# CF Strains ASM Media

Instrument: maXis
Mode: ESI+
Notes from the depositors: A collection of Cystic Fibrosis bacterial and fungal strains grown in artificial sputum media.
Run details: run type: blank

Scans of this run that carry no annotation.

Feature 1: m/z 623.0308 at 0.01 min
+++ [25-100%]: 475.9900,477.9900,540.0053,558.0168,623.0316
++ [5-25%]: 248.9790,331.9497,351.9584,373.9643,393.9694,395.9648,413.9732,415.9756,435.9771,455.9865,457.9816,476.9946,541.0124

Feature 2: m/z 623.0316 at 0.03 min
+++ [25-100%]: 477.9894,540.0056,558.0199,623.0324
++ [5-25%]: 125.9934,206.9669,269.9394,289.9433,291.9353,331.9497,353.9546,393.9690,415.9731,455.9890,457.9808,475.9926,478.9912,541.0085

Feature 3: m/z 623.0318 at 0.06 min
+++ [25-100%]: 331.9519,393.9689,413.9774,475.9923,477.9914,540.0063,558.0162,623.0338
++ [5-25%]: 269.9969,287.9497,290.9269,333.9429,394.9741,415.9727,455.9859,476.9935,478.9918,559.0215

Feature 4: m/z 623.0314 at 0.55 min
+++ [25-100%]: 477.9893,540.0054,623.0303
++ [5-25%]: 125.9898,247.9940,290.9299,331.9517,333.9552,353.9540,393.9684,413.9721,415.9754,455.9864,457.9814,475.9920,478.9822,541.0084,558.0169

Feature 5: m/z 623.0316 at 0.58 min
+++ [25-100%]: 540.0073,558.0162,623.0321
++ [5-25%]: 269.9346,270.9851,287.9475,291.9369,331.9543,333.9484,351.9612,393.9683,394.9646,413.9795,415.9733,455.9894,475.9964,477.9894,541.0071

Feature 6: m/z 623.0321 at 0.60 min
+++ [25-100%]: 540.0062,623.0309
++ [5-25%]: 289.9457,291.9355,349.9642,351.9545,353.9573,393.9698,413.9775,415.9690,416.9735,455.9867,475.9946,477.9912,478.9888,541.0070,558.0195,602.0364

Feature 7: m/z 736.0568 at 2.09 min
+++ [25-100%]: 644.0114
++ [5-25%]: 115.0314,172.9936,262.9501,326.9787,442.7824,452.9080,467.4060,532.7581,538.9241,566.4811,571.9208,581.8183,602.0287,622.0136,623.0209,645.0105,662.7537

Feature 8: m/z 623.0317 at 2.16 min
+++ [25-100%]: 393.9723,475.9923,477.9918,540.0055,558.0156,623.0318
++ [5-25%]: 289.9435,291.9395,292.9200,331.9532,335.2835,351.9609,353.9541,413.9744,415.9671,455.9854,541.0059,542.0058

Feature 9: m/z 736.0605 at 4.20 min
+++ [25-100%]: 115.0334,644.0115
++ [5-25%]: 251.1299,254.8831,264.9070,289.9994,394.8304,416.4929,420.7309,479.9128,480.8800,485.0039,544.8050,569.0431,588.9359,642.7584,644.1274,645.3919

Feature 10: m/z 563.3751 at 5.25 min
+++ [25-100%]: 563.3743
++ [5-25%]: 131.0000,133.0226,137.0210,188.9573,247.1479,269.9977,281.1243,338.8563,352.8669,359.1343,394.3561,410.8564,416.9429,473.9561,496.0761,515.3243,524.4937

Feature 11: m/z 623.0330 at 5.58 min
+++ [25-100%]: 455.9905,477.9871,540.0045,558.0159,621.4183,623.0353
++ [5-25%]: 285.9550,289.9454,309.9475,331.9549,332.9948,393.9688,413.9783,415.9713,457.9837,475.9955,496.0065,541.0104

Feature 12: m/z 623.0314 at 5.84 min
+++ [25-100%]: 477.9901,540.0043,623.0311
++ [5-25%]: 219.1653,289.9504,291.9371,292.9894,309.9437,331.9493,353.9575,393.9674,395.9596,413.9731,415.9679,455.9922,475.9993,520.0012,558.0151

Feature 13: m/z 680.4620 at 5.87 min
+++ [25-100%]: 158.9994,173.1292,181.0833,379.0334,390.8231,446.7181,476.8123,565.1135,605.0947,622.0179,680.4595
++ [5-25%]: 269.1360,476.9469,478.8764,484.9859,494.9080,582.1002,678.7637

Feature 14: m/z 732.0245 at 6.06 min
+++ [25-100%]: 644.0121
++ [5-25%]: 172.9840,203.9730,233.1756,234.1832,340.9160,349.2542,377.0236,378.0163,379.9241,383.9138,420.8325,435.0066,589.5096,622.8671,637.0104,660.0380,686.9974

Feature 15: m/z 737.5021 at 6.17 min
+++ [25-100%]: 737.4981
++ [5-25%]: 115.0292,117.0884,134.9718,151.0078,175.1276,184.0898,218.0691,227.1773,423.1728,539.3622,572.9335,595.9615,635.9778,644.0153,645.0133,647.0090,730.0807

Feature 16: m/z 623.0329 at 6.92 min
+++ [25-100%]: 475.9916,477.9890,540.0025,558.0168,623.0310
++ [5-25%]: 190.9776,289.9411,331.9493,371.9719,373.9560,393.9691,413.9775,414.9797,416.9619,455.9875,457.9859,478.9955,541.0027

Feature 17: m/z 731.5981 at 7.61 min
+++ [25-100%]: 184.0728
++ [5-25%]: 95.0894,131.0903,185.0752,283.0413,324.2955,351.9347,355.2465,391.2130,428.1726,455.8658,519.6348,542.5031,543.4823,589.5085,591.5334,591.5809,634.5833

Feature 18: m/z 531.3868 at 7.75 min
+++ [25-100%]: 531.3871
++ [5-25%]: 80.9469,129.0971,153.0921,197.0320,266.1994,276.1604,281.0979,297.2101,302.9574,368.1717,407.9567,413.2091,417.2314,450.4192,472.0585,491.2711,528.2979

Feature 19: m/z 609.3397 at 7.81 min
+++ [25-100%]: 488.9741,609.3409
++ [5-25%]: 115.0910,154.9599,169.1145,184.0763,205.1276,252.8846,269.0582,282.2758,322.2353,337.0296,355.2688,439.9174,446.9709,456.8932,550.3080,607.3546

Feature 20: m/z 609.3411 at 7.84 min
+++ [25-100%]: 609.3395
++ [5-25%]: 80.9470,109.0974,164.9346,173.1609,179.1259,239.1205,258.8050,278.2093,284.1392,335.2184,343.1370,357.1110,394.3173,440.2344,497.0648,558.8938,607.3521

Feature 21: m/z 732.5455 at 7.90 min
+++ [25-100%]: 184.0714,185.0754,591.5286
++ [5-25%]: 99.0831,111.0788,117.0872,124.9991,143.1381,256.9630,265.2501,362.8247,479.3513,525.8975,549.4922,589.5231,591.6306,593.5424,633.5765

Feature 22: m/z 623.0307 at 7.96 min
+++ [25-100%]: 455.9868,475.9958,477.9902,540.0044,558.0145,623.0295
++ [5-25%]: 290.9223,331.9508,331.9869,352.9462,373.9663,393.9697,395.9649,397.2714,415.9677,478.9698,541.0017,559.0308

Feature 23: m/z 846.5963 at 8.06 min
+++ [25-100%]: 184.0705
++ [5-25%]: 85.1000,109.0973,146.0182,159.1374,176.8766,270.8968,308.0405,355.2834,416.2371,590.5140,666.4755,667.4967,685.6434,725.5486,726.5543,780.6592,785.6325

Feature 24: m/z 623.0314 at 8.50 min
+++ [25-100%]: 393.9716,455.9876,477.9879,540.0085,623.0339
++ [5-25%]: 270.9266,288.9343,290.9325,291.9356,331.9584,333.9482,351.9627,413.9750,415.9779,457.9744,475.9963,479.0016,541.0135

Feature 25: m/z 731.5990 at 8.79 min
+++ [25-100%]: 184.0721
++ [5-25%]: 133.0824,185.0735,237.2152,280.9612,337.2630,590.6399,591.5381,592.5403,593.5605
+ [0-5%]: 97.0991,121.1026,164.0065,250.2548,265.2468,279.2678,344.1575,378.7937

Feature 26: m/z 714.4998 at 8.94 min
+++ [25-100%]: 239.2371,575.4990,577.5156
++ [5-25%]: 111.1145,120.9606,155.1802,184.0700,185.1054,237.2307,241.0518,265.2520,282.2726,308.2991,439.0049,552.5121,573.1909,576.5046,578.5189

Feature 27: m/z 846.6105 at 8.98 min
+++ [25-100%]: 184.0715
++ [5-25%]: 59.0224,117.0829,159.1325,163.1980,226.8838,244.8317,300.7920,400.2803,463.2248,539.3022,543.4882,552.5953,591.5391,661.6072,666.4841,785.4493,808.9943

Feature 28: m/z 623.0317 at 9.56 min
+++ [25-100%]: 264.2682,455.9915,475.9982,477.9904,540.0074,558.0103,623.0313
++ [5-25%]: 245.9348,248.9798,331.9560,351.9672,353.9572,393.9672,415.9741,539.0207,541.0160,601.7504,621.4208

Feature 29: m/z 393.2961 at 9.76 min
+++ [25-100%]: 149.0210
++ [5-25%]: 94.0667,124.0873,124.9968,127.0701,150.0238,167.0295,184.0763,186.8810,195.1392,207.0166,213.9321,238.0764,261.1543,279.0786,373.2162,393.2950
+ [0-5%]: 148.8666

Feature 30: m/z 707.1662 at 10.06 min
+++ [25-100%]: 184.0718,223.0621,563.5047,564.5004,707.1649
++ [5-25%]: 87.0441,117.0899,149.0428,185.0712,200.1161,285.0087,355.0662,356.0734,357.0621,543.8352,578.5266,579.5352,605.5513
